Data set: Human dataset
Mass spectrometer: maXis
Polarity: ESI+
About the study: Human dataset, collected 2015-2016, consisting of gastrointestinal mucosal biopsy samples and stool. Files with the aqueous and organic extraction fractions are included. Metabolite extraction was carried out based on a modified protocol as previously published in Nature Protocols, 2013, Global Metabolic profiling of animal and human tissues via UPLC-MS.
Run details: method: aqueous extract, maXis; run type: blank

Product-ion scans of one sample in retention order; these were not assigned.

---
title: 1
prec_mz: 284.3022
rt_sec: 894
mass_to_charge: [91.0738, 95.0870, 105.0699, 107.0894, 121.0656, 121.1058, 131.0876, 132.0929, 133.1045, 135.0849, 135.1197, 139.1176, 149.1361, 157.1047, 159.1171, 161.0987, 161.1351, 171.1205, 173.0998, 177.1419, 184.1287, 185.1378, 187.1164, 199.1514, 201.1284, 210.8880, 213.1320, 215.1516, 231.1826, 243.2153, 256.2659, 259.2434, 269.2324, 282.2269, 282.2805, 284.3004]
height: [25, 24, 64, 61, 30, 52, 37, 36, 48, 30, 28, 29, 43, 69, 40, 29, 54, 24, 44, 33, 32, 46, 30, 29, 26, 25, 39, 32, 32, 26, 24, 50, 38, 35, 28, 100]

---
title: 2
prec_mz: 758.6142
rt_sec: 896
mass_to_charge: [95.0903, 111.1217, 119.0953, 125.0053, 125.1377, 127.1201, 136.0828, 150.1395, 155.0132, 184.0797, 184.1187, 185.0819, 186.0892, 193.1858, 257.9636, 261.2303, 280.2733, 293.3067, 335.3395, 337.2875, 338.2933, 339.3017, 340.3024, 350.4015, 367.2848, 367.3339, 377.1830, 392.3035, 393.2520, 395.3700, 420.3448, 561.8694, 575.5180, 577.5327, 619.6271, 670.6395]
height: [4, 3, 3, 6, 3, 3, 3, 3, 4, 100, 4, 11, 6, 3, 3, 3, 3, 3, 3, 7, 3, 15, 8, 3, 4, 12, 3, 3, 3, 4, 8, 3, 3, 8, 5, 3]

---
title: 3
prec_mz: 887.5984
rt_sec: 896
mass_to_charge: [104.1142, 119.0886, 131.0908, 133.1122, 138.1544, 155.1568, 159.1294, 171.1242, 177.1695, 184.0791, 184.1139, 184.1517, 191.1549, 209.1371, 215.1795, 255.2347, 268.2877, 269.2336, 283.0285, 287.2469, 341.3145, 342.3193, 361.2795, 507.2291, 511.7968, 603.5474, 605.5529, 606.5635, 606.5980, 607.5842, 627.5526, 628.5584, 629.5669, 767.4843, 885.5773, 887.5877]
height: [7, 11, 7, 6, 6, 6, 6, 6, 10, 22, 7, 7, 8, 6, 11, 7, 6, 12, 56, 9, 45, 13, 7, 8, 6, 7, 13, 9, 8, 9, 100, 40, 21, 6, 13, 13]

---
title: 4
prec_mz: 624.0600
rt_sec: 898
mass_to_charge: [331.9642, 373.9777, 393.9887, 413.9926, 415.9915, 456.0075, 476.0094, 478.0076, 540.0266, 541.0306, 558.0402, 622.0552]
height: [3, 2, 4, 3, 3, 5, 5, 7, 18, 2, 5, 100]

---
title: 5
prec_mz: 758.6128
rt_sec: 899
mass_to_charge: [109.1032, 120.9037, 125.0047, 129.0561, 139.1107, 149.1343, 184.0808, 185.0836, 186.0775, 197.2286, 243.1075, 248.2577, 257.2642, 266.2689, 291.2196, 313.2857, 322.3620, 323.3748, 339.1148, 339.3055, 339.3821, 340.3098, 361.3014, 367.3385, 368.3396, 420.3447, 498.3153, 532.7336, 569.9894, 575.5256, 577.5499, 577.6414, 599.6176, 617.6072, 619.6265, 619.6343]
height: [3, 3, 8, 3, 3, 3, 100, 21, 3, 3, 3, 3, 5, 3, 3, 3, 4, 3, 3, 21, 3, 6, 3, 7, 4, 7, 4, 3, 3, 3, 3, 3, 4, 3, 6, 3]

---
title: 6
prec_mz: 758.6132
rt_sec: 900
mass_to_charge: [92.0684, 95.0873, 97.1021, 105.0729, 109.1031, 112.1339, 121.1139, 123.1370, 125.0021, 151.1537, 166.0805, 175.1175, 177.0615, 184.0817, 185.0840, 186.0799, 243.0428, 270.1596, 311.2027, 313.2878, 317.3130, 323.0788, 335.3456, 337.2872, 339.3037, 340.3120, 360.3392, 365.1549, 367.3369, 375.2556, 419.3209, 421.3464, 425.4529, 575.5403, 603.5483, 619.6266]
height: [3, 4, 3, 3, 6, 3, 3, 3, 5, 3, 3, 3, 3, 100, 18, 3, 3, 3, 3, 3, 3, 3, 3, 4, 17, 7, 3, 3, 9, 3, 3, 4, 3, 3, 4, 5]

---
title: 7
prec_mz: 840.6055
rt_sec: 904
mass_to_charge: [98.9889, 106.0851, 111.1207, 123.1228, 137.0962, 138.0591, 149.1479, 167.1825, 184.0810, 203.1824, 208.0034, 265.2634, 269.1977, 341.3162, 369.3537, 421.3050, 544.3594, 577.5314, 578.5525, 579.5547, 580.5544, 620.1722, 651.5612, 652.5647, 653.5800, 654.5720, 654.6260, 655.5840, 656.5925, 657.6027, 658.5764, 659.6084, 660.5988, 660.6177, 697.6492, 838.6836]
height: [10, 8, 8, 12, 8, 7, 7, 9, 100, 11, 22, 9, 10, 8, 7, 8, 8, 15, 8, 12, 13, 9, 8, 8, 33, 9, 9, 45, 30, 31, 14, 16, 9, 10, 7, 10]

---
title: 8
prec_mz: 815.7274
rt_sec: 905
mass_to_charge: [109.1031, 184.0802, 185.0837, 186.0815, 208.0056, 264.2717, 627.5596, 628.5597, 629.5750, 630.5886, 631.5835, 632.5912, 633.6057, 634.6099, 673.6305, 815.7265]
height: [3, 100, 6, 3, 11, 2, 5, 3, 10, 4, 6, 3, 17, 5, 3, 3]

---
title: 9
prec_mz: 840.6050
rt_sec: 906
mass_to_charge: [50.9593, 91.0587, 97.1071, 100.0993, 105.0678, 109.1066, 125.0053, 125.1424, 133.1028, 151.1523, 177.1736, 184.0802, 184.1128, 204.1882, 206.0672, 207.9662, 208.0045, 263.2415, 265.2571, 341.3160, 352.2982, 377.3612, 395.3667, 410.9092, 577.5341, 578.5352, 579.5422, 653.5758, 654.5842, 655.5928, 656.5878, 657.6001, 658.6047, 659.6186, 660.6225, 779.6434]
height: [7, 7, 7, 7, 7, 11, 10, 9, 11, 7, 10, 100, 11, 7, 9, 7, 20, 10, 9, 8, 7, 7, 8, 7, 26, 11, 11, 14, 13, 31, 33, 21, 7, 24, 9, 9]

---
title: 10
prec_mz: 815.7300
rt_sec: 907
mass_to_charge: [109.1036, 121.1044, 125.0051, 184.0805, 185.0827, 186.0824, 208.0058, 341.3227, 605.5716, 628.5551, 629.5660, 630.5710, 631.5844, 632.5893, 633.6031, 634.6024, 812.5833]
height: [3, 2, 2, 100, 4, 3, 15, 3, 3, 4, 4, 3, 9, 5, 15, 3, 3]

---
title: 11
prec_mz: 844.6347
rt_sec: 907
mass_to_charge: [95.0885, 106.0544, 107.0866, 123.1228, 125.1399, 147.1277, 149.1416, 153.1262, 153.1680, 166.0663, 181.9121, 184.0804, 186.0816, 265.2605, 266.2658, 293.3179, 329.0199, 339.3012, 353.2848, 355.3015, 394.7289, 395.3589, 397.3775, 419.2727, 481.3443, 605.5823, 655.5703, 656.5945, 657.5901, 658.5978, 659.6210, 659.7422, 660.6335, 661.6373, 661.7521, 662.6416]
height: [5, 5, 6, 5, 6, 5, 6, 5, 6, 5, 5, 100, 8, 10, 5, 5, 5, 9, 5, 5, 5, 7, 10, 6, 5, 8, 6, 16, 8, 9, 46, 9, 19, 32, 6, 14]

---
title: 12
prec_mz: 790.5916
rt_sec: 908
mass_to_charge: [95.0911, 109.1063, 121.1054, 123.1227, 135.1227, 151.1551, 155.0159, 165.1743, 184.0807, 185.0842, 247.2506, 265.2620, 266.2638, 267.2771, 339.3008, 340.3075, 341.3181, 342.3265, 352.2991, 354.3162, 421.2870, 603.5556, 604.5605, 605.5729, 605.7170, 606.5782, 607.5802]
height: [2, 8, 3, 3, 3, 4, 4, 2, 11, 3, 3, 8, 5, 8, 7, 2, 8, 3, 10, 4, 3, 8, 4, 100, 3, 47, 16]

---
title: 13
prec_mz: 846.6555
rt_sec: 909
mass_to_charge: [109.1085, 111.1398, 121.1076, 125.1366, 142.0609, 157.1199, 184.0808, 185.0905, 205.2043, 247.2484, 263.2533, 265.2571, 266.2678, 283.0271, 303.3142, 339.2994, 352.2992, 352.3485, 397.3840, 403.2506, 477.4198, 553.5496, 605.5785, 606.5497, 628.6125, 657.6003, 659.6225, 659.9124, 660.6293, 661.5219, 661.6383, 662.6429, 663.6395, 666.6478, 756.5143, 844.7628]
height: [15, 8, 9, 8, 8, 7, 100, 29, 9, 10, 14, 8, 10, 12, 10, 13, 17, 8, 9, 9, 8, 8, 16, 8, 8, 15, 71, 9, 30, 8, 60, 33, 16, 8, 9, 14]

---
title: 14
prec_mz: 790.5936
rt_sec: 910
mass_to_charge: [95.0898, 97.1048, 109.1060, 111.1217, 121.1035, 123.1225, 127.1526, 135.1205, 137.1386, 149.1383, 151.1564, 184.0823, 185.0824, 247.2587, 265.2628, 267.2803, 268.2823, 339.3029, 340.3043, 341.3173, 342.3171, 352.3000, 353.2973, 354.3150, 421.2885, 508.3275, 603.5596, 604.5683, 605.5766, 606.5805, 607.5818, 608.5925, 647.6144]
height: [5, 2, 4, 3, 4, 4, 2, 4, 2, 3, 3, 11, 2, 3, 11, 4, 2, 9, 2, 8, 3, 14, 3, 2, 3, 2, 7, 4, 100, 43, 11, 2, 2]

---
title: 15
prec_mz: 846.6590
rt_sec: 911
mass_to_charge: [95.0901, 125.1077, 135.1193, 136.1234, 149.1366, 184.0806, 185.0806, 190.0589, 264.2872, 265.2682, 266.0092, 308.2703, 321.3011, 323.3424, 339.3047, 352.3021, 368.6531, 387.2592, 398.3945, 410.3794, 577.5692, 605.5681, 606.5670, 634.9750, 658.6089, 659.6251, 660.3843, 660.6281, 660.8850, 661.6431, 661.7355, 662.6415, 663.6543, 665.6512, 695.4041, 709.6337]
height: [9, 8, 12, 16, 28, 100, 12, 9, 9, 12, 11, 9, 9, 8, 17, 15, 9, 10, 14, 11, 10, 14, 11, 9, 16, 72, 9, 62, 9, 87, 10, 88, 18, 9, 9, 9]

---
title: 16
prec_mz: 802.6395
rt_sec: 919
mass_to_charge: [106.8676, 107.0834, 127.0271, 142.0185, 152.1174, 179.1772, 184.0738, 185.0805, 186.0833, 201.1575, 263.2385, 264.2603, 265.2515, 266.2536, 282.2885, 308.3085, 314.0942, 366.0267, 376.9763, 397.4113, 506.3298, 603.5186, 605.5549, 606.5527, 606.6146, 617.4910, 619.5475, 619.5830, 620.5975, 639.1219, 659.5912, 660.5855, 660.6196, 661.6186, 662.6151, 663.6409]
height: [16, 14, 16, 12, 13, 14, 100, 17, 15, 12, 13, 16, 21, 12, 17, 14, 15, 12, 14, 13, 13, 13, 53, 15, 13, 13, 20, 19, 14, 17, 16, 15, 13, 89, 62, 16]

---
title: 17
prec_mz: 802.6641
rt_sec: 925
mass_to_charge: [98.9871, 109.1070, 111.0894, 111.1195, 123.1237, 125.0081, 135.1252, 137.1406, 138.0570, 149.1457, 163.1601, 164.1204, 167.0389, 167.1494, 184.0796, 192.0143, 198.9931, 247.2480, 264.2803, 264.3282, 265.2869, 308.3063, 323.3423, 411.8782, 427.2685, 474.1632, 494.7518, 605.5648, 606.5749, 619.5943, 632.6356, 659.6299, 660.6238, 661.6415, 662.6381, 663.6411]
height: [10, 9, 11, 10, 14, 12, 13, 11, 11, 12, 11, 10, 24, 11, 100, 10, 9, 11, 9, 12, 9, 11, 9, 11, 10, 10, 10, 33, 13, 17, 10, 27, 15, 65, 54, 18]

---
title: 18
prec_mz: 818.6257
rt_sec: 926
mass_to_charge: [93.0703, 95.9145, 102.8956, 106.0508, 109.1081, 125.0041, 136.1280, 139.1184, 151.1587, 177.1694, 184.0815, 185.0525, 185.0837, 186.0827, 247.2523, 265.2703, 339.3026, 340.3070, 352.2999, 368.3399, 370.3448, 452.0250, 578.5198, 605.5901, 629.5732, 630.5885, 631.5938, 632.5953, 633.6072, 633.7408, 634.6054, 635.6185, 638.0788, 778.2720, 815.7244, 816.8046]
height: [3, 3, 3, 2, 3, 3, 4, 3, 2, 2, 100, 2, 12, 3, 4, 8, 4, 2, 7, 2, 4, 2, 3, 4, 3, 4, 16, 7, 34, 2, 10, 9, 3, 3, 3, 2]

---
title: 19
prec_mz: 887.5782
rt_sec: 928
mass_to_charge: [95.0871, 117.0741, 147.1251, 163.1485, 173.1195, 184.0727, 209.1570, 209.1887, 247.2348, 269.0494, 269.2335, 283.0259, 288.2502, 341.3104, 342.3120, 344.2986, 361.2763, 361.3061, 367.0471, 390.0442, 560.3780, 568.2780, 603.5233, 605.5474, 606.5644, 611.3712, 625.3696, 627.5469, 627.6575, 628.5500, 629.5628, 630.5551, 655.6116, 704.6840, 766.0255, 887.5886]
height: [8, 9, 13, 15, 8, 9, 8, 8, 9, 8, 10, 56, 9, 55, 8, 9, 12, 8, 12, 9, 8, 8, 13, 17, 16, 10, 9, 100, 8, 42, 45, 9, 8, 8, 9, 10]

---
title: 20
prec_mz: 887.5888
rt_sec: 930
mass_to_charge: [95.0896, 105.0687, 107.0882, 109.1085, 118.0725, 123.0860, 123.1193, 133.1049, 138.0597, 175.1534, 177.1796, 184.0791, 204.1906, 228.0695, 249.2626, 265.0263, 270.2227, 283.0279, 339.3057, 341.3118, 342.3195, 408.1292, 428.3150, 478.1557, 482.9446, 507.7036, 602.2588, 605.5641, 606.5729, 625.5321, 627.5478, 628.5643, 628.8226, 629.5643, 630.5369, 630.5791]
height: [14, 14, 13, 25, 14, 13, 20, 14, 13, 13, 12, 22, 18, 13, 13, 21, 16, 99, 18, 85, 35, 12, 12, 14, 15, 12, 13, 22, 35, 17, 100, 68, 12, 42, 14, 30]

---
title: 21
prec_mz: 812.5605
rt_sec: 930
mass_to_charge: [93.0802, 120.9714, 121.1092, 125.0015, 135.1233, 150.0529, 184.0780, 185.0816, 199.1501, 203.1964, 206.0992, 208.0068, 208.0382, 209.0071, 210.0129, 268.2755, 277.9926, 294.2376, 341.3169, 342.3166, 362.2853, 395.3258, 488.1745, 531.4077, 551.5163, 552.5187, 605.5554, 627.3779, 627.5297, 628.5457, 629.5663, 630.5762, 631.5758, 669.6270, 673.6168, 678.7241]
height: [4, 5, 5, 7, 4, 4, 100, 4, 4, 5, 5, 21, 4, 6, 5, 5, 5, 4, 7, 4, 4, 5, 4, 4, 8, 7, 9, 5, 4, 6, 11, 9, 12, 5, 6, 4]

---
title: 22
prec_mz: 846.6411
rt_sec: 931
mass_to_charge: [95.1009, 97.0668, 125.0041, 135.1227, 152.9940, 153.1883, 183.0565, 184.0786, 185.0812, 197.0128, 200.0629, 217.0859, 265.2684, 268.2592, 288.1490, 315.0127, 320.0281, 325.3485, 339.2963, 340.3111, 378.7369, 398.3896, 515.4682, 524.8616, 605.5739, 633.4419, 657.6191, 659.6144, 659.7065, 660.6066, 661.6295, 662.6265, 663.6287, 702.2649, 703.6965, 745.1631]
height: [10, 12, 11, 29, 14, 11, 11, 100, 12, 13, 11, 11, 20, 12, 11, 13, 11, 13, 13, 12, 12, 13, 12, 10, 18, 11, 13, 61, 11, 40, 69, 50, 16, 13, 11, 11]

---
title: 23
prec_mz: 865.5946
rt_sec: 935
mass_to_charge: [109.1099, 114.9628, 121.1019, 135.1230, 139.1518, 140.1054, 151.1595, 184.0737, 208.0036, 244.1781, 265.2582, 268.2803, 280.8118, 324.9236, 339.2858, 339.3114, 341.1777, 341.3006, 398.9587, 410.3867, 525.0178, 528.4439, 562.9121, 603.5481, 603.6246, 604.5424, 605.5629, 605.6477, 606.5620, 607.2640, 607.5545, 607.5859, 608.5775, 654.6497, 680.5700, 683.6203]
height: [10, 9, 12, 9, 9, 10, 10, 11, 14, 9, 17, 9, 9, 11, 12, 11, 10, 13, 10, 9, 9, 9, 9, 29, 9, 17, 100, 14, 31, 10, 10, 12, 9, 9, 9, 9]

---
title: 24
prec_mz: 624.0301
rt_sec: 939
mass_to_charge: [269.9400, 331.9532, 393.9686, 395.9619, 415.9725, 455.9908, 475.9935, 477.9894, 540.0061, 541.0088, 558.0173, 622.0298, 622.1752, 624.0360]
height: [2, 2, 4, 2, 4, 5, 5, 7, 16, 2, 6, 100, 2, 4]

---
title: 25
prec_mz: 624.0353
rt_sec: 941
mass_to_charge: [269.9362, 290.9256, 331.9524, 351.9638, 393.9728, 413.9756, 415.9724, 455.9833, 475.9934, 477.9861, 540.0068, 541.0100, 558.0148, 622.0297, 624.0341]
height: [3, 2, 4, 2, 6, 5, 4, 4, 3, 9, 19, 3, 5, 100, 3]

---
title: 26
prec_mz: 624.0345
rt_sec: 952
mass_to_charge: [289.9424, 331.9533, 351.9594, 393.9681, 413.9772, 415.9712, 455.9861, 475.9921, 477.9897, 540.0062, 541.0096, 558.0148, 622.0302, 622.1401, 624.0376]
height: [2, 2, 2, 7, 2, 3, 4, 4, 7, 17, 4, 7, 100, 3, 3]

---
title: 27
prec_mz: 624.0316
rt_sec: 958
mass_to_charge: [291.9400, 331.9519, 351.9592, 393.9728, 413.9762, 415.9734, 455.9881, 475.9953, 477.9901, 540.0059, 541.0070, 558.0148, 622.0298, 624.0328]
height: [2, 3, 2, 3, 2, 3, 3, 4, 8, 18, 2, 4, 100, 3]

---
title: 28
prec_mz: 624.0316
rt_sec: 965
mass_to_charge: [290.9257, 331.9540, 351.9593, 393.9716, 413.9739, 415.9708, 455.9860, 457.9750, 475.9926, 477.9856, 540.0053, 541.0061, 558.0125, 622.0295, 624.0274]
height: [2, 3, 3, 4, 2, 3, 5, 2, 3, 8, 17, 2, 7, 100, 4]

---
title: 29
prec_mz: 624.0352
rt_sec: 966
mass_to_charge: [331.9529, 351.9576, 393.9687, 413.9761, 415.9729, 455.9876, 475.9946, 477.9894, 540.0037, 541.0050, 558.0157, 622.0289, 624.0320]
height: [4, 2, 4, 3, 2, 5, 3, 9, 17, 3, 6, 100, 4]

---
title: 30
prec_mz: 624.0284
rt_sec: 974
mass_to_charge: [289.9439, 331.9523, 351.9621, 393.9727, 413.9756, 415.9735, 455.9838, 457.9855, 475.9929, 477.9863, 540.0060, 541.0050, 558.0172, 622.0287]
height: [2, 4, 3, 5, 3, 3, 3, 2, 4, 8, 15, 3, 6, 100]

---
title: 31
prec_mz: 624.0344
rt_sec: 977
mass_to_charge: [331.9523, 393.9693, 413.9788, 415.9722, 455.9856, 475.9917, 477.9876, 540.0059, 541.0068, 558.0147, 622.0280, 624.0317]
height: [3, 3, 3, 2, 4, 5, 8, 17, 3, 7, 100, 3]

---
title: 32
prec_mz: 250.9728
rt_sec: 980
mass_to_charge: [99.9850, 113.9646, 115.9604, 116.9650, 117.9527, 119.9493, 133.9697, 136.0083, 137.0000, 149.9086, 151.9868, 156.9888, 158.9048, 167.9174, 168.9190, 169.0986, 170.9570, 172.8674, 180.8930, 185.9314, 186.9399, 187.2247, 190.8458, 193.9690, 195.0981, 196.9265, 200.0490, 204.9327, 208.8815, 214.9064, 215.9042, 216.9247, 223.1638, 224.9222, 226.1252, 235.8311]
height: [9, 29, 100, 11, 13, 10, 64, 9, 11, 16, 11, 11, 11, 24, 10, 11, 16, 13, 11, 33, 10, 12, 10, 10, 9, 12, 10, 10, 9, 11, 13, 10, 10, 10, 10, 11]

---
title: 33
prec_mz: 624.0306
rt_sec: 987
mass_to_charge: [331.9531, 393.9697, 413.9789, 415.9719, 455.9872, 475.9905, 477.9884, 540.0058, 541.0073, 558.0173, 622.0291, 624.0341]
height: [3, 4, 2, 5, 4, 4, 6, 17, 2, 6, 100, 4]

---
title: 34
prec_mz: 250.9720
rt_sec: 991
mass_to_charge: [97.9928, 113.9651, 115.9597, 117.9524, 121.0251, 121.0667, 122.0836, 127.1358, 131.9764, 133.9709, 134.9742, 138.9872, 146.1280, 148.9893, 150.9464, 152.9447, 155.9720, 156.9844, 163.9840, 167.9119, 168.9247, 169.9179, 179.9240, 180.8958, 181.8891, 185.9271, 195.1039, 195.1733, 198.9010, 203.9422, 206.9880, 208.9458, 210.9562, 225.8924, 234.8769, 240.9320]
height: [7, 11, 100, 6, 6, 8, 7, 5, 9, 32, 6, 6, 6, 6, 8, 10, 5, 6, 7, 5, 6, 9, 6, 7, 7, 6, 6, 6, 7, 6, 6, 6, 7, 6, 6, 5]

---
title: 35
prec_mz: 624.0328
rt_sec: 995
mass_to_charge: [331.9533, 353.9565, 393.9706, 413.9781, 415.9742, 455.9879, 475.9912, 477.9906, 540.0067, 541.0114, 558.0164, 622.0295, 624.0358]
height: [4, 2, 4, 3, 4, 5, 4, 7, 15, 3, 6, 100, 3]

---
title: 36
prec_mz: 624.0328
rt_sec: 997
mass_to_charge: [331.9526, 393.9699, 413.9744, 415.9707, 455.9885, 475.9937, 477.9903, 540.0050, 541.0060, 558.0139, 622.0285, 624.0278]
height: [4, 4, 3, 3, 3, 4, 8, 19, 3, 6, 100, 3]

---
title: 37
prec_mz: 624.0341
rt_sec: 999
mass_to_charge: [351.9600, 393.9690, 413.9762, 415.9714, 455.9889, 475.9937, 477.9887, 540.0051, 541.0065, 558.0183, 622.0294, 624.0326]
height: [2, 5, 4, 2, 4, 5, 7, 15, 3, 5, 100, 3]

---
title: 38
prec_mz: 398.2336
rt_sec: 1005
mass_to_charge: [115.9601, 116.9661, 133.9684, 141.9531, 142.0052, 160.8603, 175.9888, 192.8698, 210.8776, 210.9202, 212.9150, 220.8612, 225.0952, 228.8896, 232.0203, 238.8714, 247.9310, 253.9220, 254.9254, 255.8928, 256.8833, 271.9342, 290.9297, 295.9807, 303.2237, 311.9519, 314.8406, 316.9810, 326.9744, 327.9791, 331.9467, 333.1772, 346.8259, 351.9509, 373.9662, 393.9658]
height: [100, 20, 18, 18, 11, 11, 12, 15, 13, 15, 11, 38, 16, 21, 18, 54, 22, 11, 19, 11, 57, 13, 13, 16, 13, 11, 16, 12, 16, 11, 21, 14, 11, 12, 17, 16]

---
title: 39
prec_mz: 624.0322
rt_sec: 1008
mass_to_charge: [289.9411, 331.9538, 351.9568, 393.9708, 413.9753, 415.9709, 455.9867, 457.9860, 475.9908, 477.9892, 540.0071, 541.0040, 558.0184, 622.0287, 624.0352]
height: [2, 3, 3, 4, 3, 4, 3, 2, 5, 8, 15, 3, 7, 100, 3]

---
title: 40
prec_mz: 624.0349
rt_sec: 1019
mass_to_charge: [331.9522, 393.9711, 413.9748, 455.9871, 457.9885, 475.9931, 477.9875, 540.0062, 541.0033, 558.0163, 622.0314, 624.0333]
height: [3, 3, 3, 4, 2, 4, 8, 17, 3, 8, 100, 3]
